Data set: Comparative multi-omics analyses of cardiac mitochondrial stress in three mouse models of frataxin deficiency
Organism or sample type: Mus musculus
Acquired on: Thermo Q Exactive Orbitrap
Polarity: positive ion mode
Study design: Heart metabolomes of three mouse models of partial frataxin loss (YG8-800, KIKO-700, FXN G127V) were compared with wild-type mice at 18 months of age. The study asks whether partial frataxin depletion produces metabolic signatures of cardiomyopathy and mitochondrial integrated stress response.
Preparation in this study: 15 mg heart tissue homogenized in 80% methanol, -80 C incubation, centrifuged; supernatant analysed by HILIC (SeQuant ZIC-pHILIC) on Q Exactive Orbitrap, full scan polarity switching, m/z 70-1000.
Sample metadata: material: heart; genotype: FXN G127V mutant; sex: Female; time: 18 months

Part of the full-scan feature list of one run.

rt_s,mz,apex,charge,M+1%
393,114.063,3.3e4,-,-
394,244.089,4.0e5,-,-
394,120.102,1.1e5,-,-
394,114.055,1.1e5,-,-
394,228.098,1.0e5,-,-
394,144.096,6.8e4,-,-
394,260.056,6.1e4,-,-
394,228.058,4.5e4,-,-
394,258.025,3.8e4,-,-
394,286.151,3.4e4,-,-
396,112.051,3.0e5,-,-
396,236.022,2.0e5,-,-
396,159.008,1.1e5,-,-
396,265.139,7.9e4,-,-
396,250.080,7.1e4,-,-
396,238.019,6.4e4,-,-
396,208.133,5.5e4,-,-
396,89.115,3.7e4,-,-
396,146.060,3.4e4,-,-
397,222.042,4.2e4,-,-
398,169.061,1.6e5,-,-
398,148.060,8.1e4,-,-
398,140.070,6.1e4,-,-
398,143.030,5.2e4,-,-
398,175.990,3.7e4,-,-
400,186.112,1.3e5,-,-
400,217.016,8.8e4,-,-
400,182.058,5.2e4,-,-
400,328.223,4.8e4,-,-
400,189.102,3.4e4,-,-
401,162.076,4.5e5,-,-
401,194.102,1.8e5,-,-
401,244.111,6.4e4,-,-
401,144.107,5.5e4,-,-
401,189.123,5.4e4,-,-
402,261.144,5.8e4,-,-
402,241.011,4.8e4,-,-
402,287.121,3.9e4,-,-
403,166.092,1.1e5,-,-
403,169.069,6.9e4,-,-
403,120.076,3.7e4,-,-
403,211.097,3.3e4,-,-
405,146.165,1.7e5,-,-
405,327.063,1.2e5,-,-
405,308.108,7.6e4,-,-
405,166.096,6.3e4,-,-
405,330.091,6.2e4,-,-
405,330.037,5.6e4,-,-
405,305.092,5.3e4,-,-
405,284.147,4.7e4,-,-
405,179.054,3.7e4,-,-
405,148.076,3.3e4,-,-
405,578.155,3.2e4,-,-
406,118.065,3.3e5,1,10
406,210.050,3.1e5,1,10
406,166.094,1.7e5,-,-
406,196.064,1.4e5,-,-
406,286.036,1.3e5,-,-
406,141.066,1.3e5,-,-
406,369.112,1.2e5,-,-
406,164.092,1.2e5,-,-
406,256.097,1.0e5,-,-
406,167.083,7.8e4,-,-
406,192.102,7.3e4,-,-
406,166.098,6.6e4,-,-
406,266.031,5.1e4,-,-
406,149.019,4.2e4,-,-
406,416.143,4.1e4,-,-
406,204.995,3.9e4,-,-
406,220.118,3.6e4,-,-
406,170.081,3.3e4,-,-
407,305.081,1.4e5,-,-
407,286.086,1.3e5,-,-
407,103.054,1.3e5,-,-
407,391.094,1.1e5,-,-
407,255.091,8.7e4,-,-
407,270.059,5.7e4,-,-
407,518.214,3.8e4,-,-
407,534.191,3.6e4,-,-
408,144.081,3.4e5,1,15
408,304.223,3.3e5,1,14
408,98.058,1.8e5,-,-
408,190.086,1.2e5,-,-
408,185.092,1.2e5,-,-
408,311.085,1.2e5,-,-
408,152.141,8.9e4,-,-
408,131.049,7.3e4,-,-
408,169.079,6.9e4,-,-
408,368.039,6.2e4,-,-
408,250.053,6.1e4,-,-
408,320.207,6.0e4,-,-
408,281.085,5.5e4,-,-
408,610.184,5.3e4,-,-
408,413.155,5.2e4,-,-
408,316.223,5.0e4,-,-
408,107.049,5.0e4,-,-
408,432.120,3.7e4,-,-
408,352.062,3.7e4,-,-
408,203.103,3.5e4,-,-
408,833.239,3.3e4,-,-
408,263.136,3.3e4,-,-
408,243.160,3.2e4,-,-
410,207.113,3.6e5,1,13
410,289.103,2.4e5,1,22
410,172.097,2.2e5,-,-
410,264.054,1.8e5,-,-
410,149.060,1.5e5,-,-
410,85.028,1.4e5,-,-
410,212.102,1.4e5,-,-
410,410.138,1.0e5,-,-
410,134.129,6.5e4,-,-
410,164.071,6.1e4,-,-
410,248.076,5.6e4,-,-
410,161.071,5.4e4,-,-
410,148.982,5.0e4,-,-
410,176.107,4.5e4,-,-
410,327.008,3.8e4,-,-
410,227.139,3.6e4,-,-
410,198.010,3.5e4,-,-
411,214.091,6.7e4,-,-
411,89.071,5.3e4,-,-
411,239.019,4.9e4,-,-
411,190.050,4.4e4,-,-
411,297.991,3.7e4,-,-
411,146.980,3.3e4,-,-
412,118.123,4.5e5,1,6
412,242.053,6.8e4,-,-
412,281.029,5.6e4,-,-
412,215.158,5.4e4,-,-
412,240.065,5.2e4,-,-
412,183.024,4.3e4,-,-
413,148.097,1.1e5,-,-
413,259.103,9.8e4,-,-
413,247.004,6.1e4,-,-
413,329.005,5.1e4,-,-
415,122.096,1.3e5,-,-
415,164.143,6.5e4,-,-
415,194.085,6.5e4,-,-
415,297.007,6.4e4,-,-
415,146.053,3.4e4,-,-
416,204.157,1.9e5,-,-
416,242.079,1.9e5,-,-
416,204.086,1.8e5,-,-
416,204.199,1.5e5,-,-
416,204.187,9.5e4,-,-
416,143.082,8.0e4,-,-
416,208.057,7.2e4,-,-
416,204.832,6.6e4,-,-
417,102.091,1.9e5,-,-
417,160.097,1.2e5,-,-
417,128.953,1.2e5,-,-
418,162.112,8.3e4,-,-
418,139.087,7.1e4,-,-
418,177.066,6.5e4,-,-
418,368.116,3.8e4,-,-
420,255.119,2.9e5,-,-
420,277.101,2.4e5,-,-
420,100.112,1.9e5,-,-
420,302.091,1.3e5,-,-
420,444.270,8.9e4,-,-
420,632.336,8.6e4,-,-
420,156.138,7.1e4,-,-
421,173.128,3.9e5,-,-
421,343.117,3.5e5,1,12
421,271.096,2.6e5,-,-
421,167.031,2.5e5,-,-
421,184.064,2.1e5,-,-
421,429.220,1.4e5,-,-
421,176.066,1.2e5,-,-
421,364.151,7.3e4,-,-
422,204.105,3.6e5,-,-
422,293.078,2.7e5,-,-
422,226.048,1.2e5,-,-
422,334.054,1.0e5,-,-
422,87.100,1.0e5,-,-
422,106.086,9.7e4,-,-
422,342.170,9.3e4,-,-
422,183.024,8.5e4,-,-
423,204.144,2.6e5,-,-
423,327.140,1.8e5,-,-
423,204.184,1.2e5,-,-
423,286.113,1.0e5,-,-
423,214.091,8.9e4,-,-
423,132.097,8.5e4,-,-
423,136.022,7.8e4,-,-
425,182.048,3.6e5,-,-
425,204.102,2.3e5,-,-
425,236.124,1.0e5,-,-
425,187.116,9.0e4,-,-
425,133.099,6.9e4,-,-
425,150.078,6.3e4,-,-
425,134.106,6.2e4,-,-
425,318.078,4.9e4,-,-
426,178.123,4.3e5,1,13
426,118.081,3.0e5,-,-
426,193.155,3.0e5,-,-
426,118.080,1.2e5,-,-
426,202.119,9.3e4,-,-
426,122.060,3.4e4,-,-
427,145.097,5.7e4,-,-
427,147.055,5.5e4,-,-
428,392.105,1.0e5,1,39
428,216.143,1.0e5,-,-
428,258.106,6.3e4,-,-
428,89.071,5.1e4,-,-
428,433.082,4.7e4,-,-
430,118.082,3.7e5,-,-
430,264.082,2.3e5,-,-
430,408.082,2.3e5,1,20
430,303.192,1.9e5,-,-
430,209.092,1.8e5,-,-
430,118.093,9.7e4,-,-
430,167.082,8.7e4,-,-
430,229.145,8.4e4,-,-
430,329.005,5.9e4,-,-
430,340.118,5.5e4,-,-
430,420.332,5.1e4,-,-
430,193.002,4.2e4,-,-
431,235.165,2.7e5,-,-
431,346.234,1.4e5,-,-
431,158.118,1.1e5,-,-
431,324.090,1.1e5,-,-
431,181.095,6.8e4,-,-
431,134.027,6.3e4,-,-
431,505.174,5.1e4,-,-
431,390.162,4.8e4,-,-
431,364.246,4.3e4,-,-
431,427.077,4.1e4,-,-
432,105.042,4.4e5,-,-
432,156.042,2.4e5,-,-
432,119.083,2.2e5,-,-
432,178.072,2.0e5,-,-
432,138.055,1.5e5,-,-
432,219.137,1.4e5,-,-
432,124.076,1.3e5,-,-
432,133.134,9.6e4,-,-
432,510.167,7.3e4,-,-
432,461.211,6.8e4,-,-
432,359.179,6.7e4,-,-
432,94.053,6.2e4,-,-
432,367.056,5.1e4,-,-
432,96.064,4.6e4,-,-
432,294.228,4.6e4,-,-
432,153.077,4.5e4,-,-
432,102.034,4.2e4,-,-
432,195.088,4.0e4,-,-
432,123.079,3.8e4,-,-
433,136.076,2.6e5,1,15
433,335.218,2.4e5,1,18
433,152.107,2.3e5,-,-
433,240.120,2.1e5,-,-
433,408.149,2.0e5,-,-
433,138.043,2.0e5,-,-
433,483.194,1.2e5,-,-
433,122.547,8.8e4,-,-
433,510.181,8.6e4,-,-
433,314.145,7.5e4,-,-
433,112.039,6.7e4,-,-
433,111.092,6.3e4,-,-
433,84.057,5.9e4,-,-
433,192.065,5.5e4,-,-
433,568.184,4.3e4,-,-
433,734.232,4.2e4,-,-
435,537.169,3.9e5,1,20
435,477.176,2.6e5,1,20
435,283.114,2.5e5,1,22
435,184.097,2.3e5,-,-
435,181.064,2.3e5,-,-
435,340.068,1.9e5,-,-
435,526.146,1.7e5,1,15
435,333.109,1.7e5,-,-
435,499.157,1.7e5,-,-
435,461.197,1.6e5,-,-
435,302.109,1.4e5,-,-
435,159.065,1.2e5,-,-
435,257.081,8.6e4,-,-
435,172.080,8.6e4,-,-
435,159.027,7.8e4,-,-
435,532.162,7.8e4,-,-
435,293.116,6.7e4,-,-
435,131.118,6.7e4,-,-
435,745.256,6.1e4,-,-
435,152.057,6.0e4,-,-
435,575.124,5.7e4,-,-
435,292.067,5.4e4,-,-
435,221.116,4.9e4,-,-
435,131.090,3.3e4,-,-
436,365.228,3.2e5,1,25
436,85.028,2.0e5,-,-
436,332.163,1.3e5,-,-
436,392.287,1.2e5,-,-
436,483.179,8.8e4,-,-
436,108.081,6.2e4,-,-
436,464.206,4.4e4,-,-
437,178.134,1.2e5,-,-
437,199.001,9.3e4,-,-
437,423.135,6.1e4,-,-
437,232.154,5.3e4,-,-
438,248.170,1.9e5,-,-
438,373.182,7.0e4,-,-
438,164.082,6.2e4,-,-
438,422.071,4.9e4,-,-
439,248.132,3.5e5,-,-
439,248.174,1.6e5,-,-
439,449.059,8.0e4,-,-
439,389.159,6.4e4,-,-
439,132.106,4.8e4,-,-
439,136.039,4.1e4,-,-
441,330.139,1.2e5,-,-
441,213.160,6.9e4,-,-
441,166.098,5.9e4,-,-
441,286.105,5.5e4,-,-
441,161.092,4.9e4,-,-
441,98.060,4.4e4,-,-
442,85.028,2.8e5,-,-
442,255.118,2.0e5,-,-
442,189.076,1.5e5,-,-
442,495.291,1.5e5,-,-
442,346.117,1.4e5,-,-
442,211.058,1.0e5,-,-
442,313.052,9.4e4,-,-
442,132.097,6.9e4,-,-
442,348.070,5.5e4,-,-
443,271.096,1.8e5,-,-
443,104.992,1.7e5,-,-
443,293.078,1.3e5,-,-
443,140.034,4.9e4,-,-
443,89.115,3.8e4,-,-
444,174.124,2.8e5,-,-
444,133.072,1.7e5,-,-
444,277.100,9.4e4,-,-
444,476.296,9.2e4,-,-
444,241.228,7.3e4,-,-
444,179.103,4.1e4,-,-
444,208.082,3.5e4,-,-
444,224.128,3.4e4,-,-
446,339.018,1.3e5,-,-
446,323.040,1.1e5,-,-
446,344.207,7.4e4,-,-
446,430.157,7.4e4,-,-
446,179.994,6.1e4,-,-
446,334.054,5.9e4,-,-
446,297.991,5.8e4,-,-
446,294.228,5.0e4,-,-
446,213.131,4.2e4,-,-
446,114.070,3.8e4,-,-
446,202.144,3.6e4,-,-
446,223.042,3.6e4,-,-
446,224.059,3.6e4,-,-
447,263.031,6.6e4,-,-
447,322.006,5.4e4,-,-
447,318.078,4.8e4,-,-
447,730.166,4.6e4,-,-
447,410.041,3.6e4,-,-
448,206.027,1.7e5,-,-
448,207.081,1.0e5,-,-
448,233.113,4.8e4,-,-
448,171.028,3.8e4,-,-
449,212.128,2.6e5,-,-
449,262.982,1.9e5,-,-
449,128.953,1.3e5,-,-
449,239.019,9.7e4,-,-
449,247.004,8.6e4,-,-
449,180.978,8.4e4,-,-
449,146.019,8.2e4,-,-
449,212.104,7.4e4,-,-
449,297.007,6.9e4,-,-
449,364.017,6.2e4,-,-
449,379.994,5.6e4,-,-
449,304.008,5.3e4,-,-
449,262.060,3.7e4,-,-
449,177.125,3.2e4,-,-
451,211.996,1.3e5,-,-
451,128.107,1.1e5,-,-
451,281.030,8.8e4,-,-
451,160.108,7.4e4,-,-
451,217.097,6.7e4,-,-
451,227.139,6.1e4,-,-
451,287.983,4.5e4,-,-
451,100.051,4.2e4,-,-
451,254.997,4.1e4,-,-
451,197.009,4.1e4,-,-
451,340.997,3.8e4,-,-
451,338.967,3.7e4,-,-
451,685.203,3.6e4,-,-
451,200.997,3.5e4,-,-
451,196.035,3.2e4,-,-
452,164.136,5.2e4,-,-
452,253.023,3.6e4,-,-
453,162.076,1.7e5,-,-
453,288.033,1.4e5,-,-
453,262.165,7.8e4,-,-
453,291.030,5.5e4,-,-
453,181.097,3.6e4,-,-
453,201.124,3.3e4,-,-
455,178.086,1.2e5,-,-
455,174.113,1.2e5,-,-
455,307.008,9.9e4,-,-
455,189.123,4.0e4,-,-
455,245.043,3.4e4,-,-
